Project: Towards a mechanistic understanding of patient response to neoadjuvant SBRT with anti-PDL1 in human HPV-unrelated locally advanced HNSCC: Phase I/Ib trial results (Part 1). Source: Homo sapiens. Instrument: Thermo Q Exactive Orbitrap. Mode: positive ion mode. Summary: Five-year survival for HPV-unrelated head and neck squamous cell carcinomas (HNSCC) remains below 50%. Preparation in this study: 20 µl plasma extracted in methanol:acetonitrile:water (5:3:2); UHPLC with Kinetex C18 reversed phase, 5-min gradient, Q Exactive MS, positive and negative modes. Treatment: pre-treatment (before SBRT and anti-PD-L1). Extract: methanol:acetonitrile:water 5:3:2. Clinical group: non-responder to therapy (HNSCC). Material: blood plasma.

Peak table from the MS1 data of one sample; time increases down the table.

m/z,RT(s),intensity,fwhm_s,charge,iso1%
157.084,40,1.3e5,1,-,-
199.069,40,1.3e5,3,-,-
127.075,40,7.1e4,5,-,-
140.903,40,3.3e5,3,-,-
332.958,40,3.0e5,2,-,-
239.149,40,2.7e5,1,-,-
120.966,40,2.6e5,6,-,-
238.862,40,2.5e5,2,-,-
124.938,40,2.4e5,3,-,-
629.195,40,2.1e5,2,-,-
164.008,40,2.1e5,4,-,-
171.076,40,2.1e5,6,-,-
289.944,40,1.5e5,1,-,-
209.092,40,1.4e5,2,-,-
215.128,40,1.3e5,32,-,-
183.975,40,2.6e5,2,-,-
198.097,40,2.2e5,5,-,-
200.907,40,1.8e5,2,-,-
196.878,40,1.6e5,2,-,-
380.969,40,1.0e5,1,-,-
320.865,40,1.0e5,2,-,-
97.077,41,1.8e5,9,-,-
199.180,41,6.8e4,38,-,-
240.925,41,2.6e5,4,-,-
382.865,41,1.5e5,2,-,-
173.916,41,6.2e4,2,-,-
360.883,41,5.4e4,5,-,-
142.123,41,4.7e4,19,-,-
258.110,42,1.8e5,5,-,-
213.185,42,5.6e4,64,-,-
583.207,42,4.7e4,6,-,-
156.984,42,1.6e5,5,-,-
345.962,42,7.2e4,3,-,-
111.092,42,6.6e4,6,-,-
262.139,42,4.4e4,2,-,-
181.999,42,4.2e4,2,-,-
81.018,42,1.3e5,9,-,-
310.113,42,1.0e5,4,-,-
261.037,42,6.7e4,2,-,-
115.051,42,4.8e4,63,-,-
